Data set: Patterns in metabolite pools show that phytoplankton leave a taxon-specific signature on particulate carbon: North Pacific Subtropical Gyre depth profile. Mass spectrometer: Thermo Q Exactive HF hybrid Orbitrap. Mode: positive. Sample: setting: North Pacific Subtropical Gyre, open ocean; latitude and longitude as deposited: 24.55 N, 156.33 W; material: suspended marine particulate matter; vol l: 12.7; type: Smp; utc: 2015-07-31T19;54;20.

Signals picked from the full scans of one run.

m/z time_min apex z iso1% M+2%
153.041 0.93 6.9e5 - - -
151.097 0.93 9.1e5 - - -
167.013 0.94 2.1e6 1 5 -
124.042 0.94 1.1e6 - - -
231.084 0.94 8.7e5 1 8 -
233.100 0.95 5.4e6 1 8 1
215.090 0.95 2.0e6 1 7 -
125.038 0.96 1.4e6 - - -
123.056 0.96 1.0e6 - - -
416.178 0.96 8.2e5 1 17 -
180.102 0.97 1.1e7 1 11 -
182.081 0.98 5.8e6 1 9 -
136.076 0.98 2.0e6 1 8 -
165.055 0.98 1.4e6 1 8 -
123.044 0.98 8.4e5 - - -
218.139 0.99 7.7e5 1 11 -
121.040 1.03 2.4e6 1 5 -
139.050 1.03 1.4e6 1 6 -
291.070 1.04 6.2e5 1 9 -
231.084 1.05 1.6e6 1 7 -
268.104 1.05 1.1e7 1 10 1
136.062 1.05 1.8e6 1 5 -
217.105 1.07 1.7e8 1 9 1
240.181 1.07 6.5e6 1 10 -
233.079 1.07 2.0e6 1 9 8
233.100 1.07 5.5e5 - - -
215.089 1.07 5.2e5 - - -
109.050 1.07 5.1e5 - - -
195.123 1.07 2.2e7 1 8 1
137.046 1.07 2.6e6 1 5 -
164.067 1.07 1.3e6 1 13 14
249.095 1.07 6.7e5 1 11 -
133.086 1.07 6.3e5 - - -
116.071 1.08 2.0e6 1 5 -
157.084 1.09 1.2e6 1 5 -
153.074 1.10 1.3e6 1 6 -
164.057 1.10 2.2e6 1 5 -
284.099 1.10 8.0e5 1 9 -
152.057 1.10 7.2e5 - - -
174.137 1.12 9.4e5 1 8 -
128.131 1.12 6.7e5 1 7 -
166.086 1.13 7.6e6 1 9 -
120.081 1.13 7.3e6 1 9 -
103.055 1.13 6.4e5 1 8 -
252.109 1.18 5.6e5 1 10 -
182.068 1.20 7.9e5 1 6 -
100.076 1.23 6.1e5 - - -
194.118 1.25 7.1e5 - - -
245.100 1.26 9.5e5 1 9 -
180.073 1.28 6.1e5 - - -
261.131 1.31 4.3e6 1 10 1
239.149 1.31 9.3e5 1 10 -
152.057 1.32 7.9e5 1 5 -
391.285 1.33 8.3e5 - - -
116.017 1.35 4.4e6 1 4 4
289.126 1.61 1.3e7 1 12 1
312.202 1.61 2.8e6 1 13 1
267.144 1.61 2.4e6 1 12 -
284.171 1.61 1.2e6 1 12 -
136.062 1.61 1.1e6 - - -
127.039 1.61 1.1e6 - - -
249.134 1.61 9.0e5 1 11 -
114.092 1.62 1.0e7 1 6 -
305.157 1.62 1.2e6 1 11 -
194.068 1.63 1.4e6 1 8 -
113.964 1.66 4.3e6 1 2 -
154.990 1.66 3.8e6 1 4 -
172.957 1.66 1.1e6 1 4 29
131.975 1.66 9.7e5 - - -
98.513 1.66 8.8e5 - - -
110.021 1.66 1.7e6 - - -
182.985 1.66 1.7e6 1 2 -
141.959 1.66 7.9e5 - - -
215.125 1.78 6.2e5 1 9 -
130.159 1.82 8.3e6 1 9 -
149.024 1.88 1.1e6 1 8 -
188.071 1.93 2.6e6 1 11 -
205.097 1.94 2.0e6 1 12 -
203.139 2.21 9.4e5 1 7 -
214.090 2.27 4.6e7 1 11 5
158.027 2.27 2.9e6 1 6 5
141.001 2.27 1.9e6 - - -
95.050 2.28 2.7e6 1 6 -
127.039 2.34 1.3e6 - - -
136.062 2.34 7.1e5 1 5 -
148.106 2.36 9.9e6 1 1 -
165.133 2.36 1.3e6 1 4 -
149.109 2.36 1.1e6 1 4 -
147.100 2.37 7.7e5 - - -
129.066 2.37 6.3e5 - - -
119.082 2.38 5.8e5 - - -
127.039 2.64 5.7e6 - - -
136.062 2.64 1.3e6 - - -
111.045 2.64 1.2e6 - - -
109.029 2.64 7.6e5 - - -
113.024 2.64 6.8e5 - - -
99.045 2.64 5.6e5 - - -
129.055 2.64 5.3e5 - - -
145.050 2.64 5.2e5 - - -
127.039 2.70 1.6e6 - - -
111.045 2.70 5.2e5 - - -
127.039 2.93 1.1e6 - - -
136.062 2.93 8.5e5 - - -
228.069 2.95 7.2e5 1 10 4
271.115 2.97 1.1e6 1 11 -
249.134 2.97 5.7e5 1 12 -
179.093 2.98 5.3e5 - - -
131.082 2.99 2.5e6 - - -
185.115 3.01 1.8e6 1 8 -
163.133 3.01 1.5e6 1 9 -
147.077 3.04 6.3e5 - - -
172.957 3.18 7.9e5 1 3 28
141.959 3.18 6.2e5 - - -
103.087 3.22 6.9e5 - - -
113.964 3.30 9.7e6 1 2 5
154.990 3.30 9.3e6 1 4 6
110.020 3.30 5.2e6 - - -
182.985 3.30 4.7e6 1 5 8
172.957 3.30 3.1e6 1 4 32
98.513 3.30 2.4e6 - - -
131.974 3.30 2.3e6 1 2 4
159.969 3.30 1.1e6 - - -
111.021 3.30 9.8e5 - - -
149.941 3.30 8.0e5 - - -
139.988 3.30 7.4e5 - - -
152.995 3.30 6.0e5 - - -
111.969 3.30 5.8e5 - - -
131.930 3.30 5.3e5 - - -
141.959 3.31 1.8e6 1 3 2
127.039 3.33 7.7e5 - - -
101.071 3.37 1.7e6 - - -
98.072 3.37 9.3e5 - - -
99.056 3.37 7.4e5 - - -
142.098 3.41 5.4e5 - - -
136.062 3.48 7.7e5 - - -
97.077 3.51 5.4e5 - - -
126.103 3.51 1.7e6 - - -
111.092 3.51 1.5e6 1 6 -
124.087 3.51 1.0e6 - - -
128.119 3.51 6.0e5 - - -
140.082 3.52 7.3e5 - - -
123.041 3.83 2.1e6 1 13 16
151.035 3.83 1.4e6 1 11 -
164.067 3.83 5.6e5 1 5 12
127.039 4.16 7.5e5 - - -
127.039 4.20 2.7e6 - - -
144.982 4.20 1.8e6 1 3 48
136.062 4.20 1.7e6 - - -
111.044 4.20 9.3e5 - - -
141.047 4.20 5.4e5 1 10 -
109.029 4.20 5.3e5 - - -
383.153 4.24 2.4e6 1 11 3
460.276 4.24 8.6e5 1 19 3
136.062 4.44 8.7e5 1 4 -
127.039 4.44 5.7e5 1 5 -
343.137 4.59 3.8e6 1 16 2
338.181 4.59 3.6e6 1 15 1
366.213 4.59 1.2e6 1 17 -
321.155 4.59 7.6e5 1 15 -
127.039 4.81 7.7e6 - - -
111.044 4.81 3.1e6 - - -
127.039 4.85 2.5e6 1 6 -
111.044 4.85 1.1e6 - - -
171.149 4.92 9.8e5 1 8 -
181.102 4.93 2.6e6 1 10 1
134.090 4.93 7.8e5 1 7 8
135.097 4.94 8.5e5 1 12 -
136.062 5.01 7.3e5 1 5 -
127.039 5.01 2.3e6 1 6 -
111.045 5.01 8.8e5 - - -
532.298 5.01 5.3e5 1 23 4
127.039 5.71 8.6e5 1 6 -
199.988 5.78 5.9e5 1 4 -
111.021 5.80 7.3e5 - - -
191.070 5.96 1.0e6 1 11 -
127.039 6.00 2.0e6 - - -
127.039 6.29 3.0e6 1 6 -
136.062 6.29 1.6e6 1 5 -
111.040 6.29 8.5e5 - - -
111.044 6.29 7.2e5 - - -
200.147 6.29 6.8e5 - - -
109.029 6.29 6.4e5 - - -
127.039 6.42 1.9e6 - - -
216.160 6.43 6.7e5 1 11 -
184.170 6.47 1.3e6 1 11 -
127.039 6.51 1.7e6 - - -
591.263 6.52 6.1e5 1 26 5
586.308 6.53 1.1e6 1 28 5
340.260 6.68 9.5e5 2 37 -
127.039 7.08 7.6e5 - - -
158.154 7.24 5.2e5 1 9 -
127.039 7.34 1.9e6 - - -
196.170 7.50 2.4e6 1 14 1
568.297 7.59 8.3e5 1 29 6
127.039 7.61 1.4e6 - - -
136.062 7.61 1.0e6 1 5 1
111.044 7.61 6.6e5 - - -
198.186 7.65 2.0e6 1 13 1
127.039 7.72 7.5e6 1 7 -
111.045 7.72 3.5e6 - - -
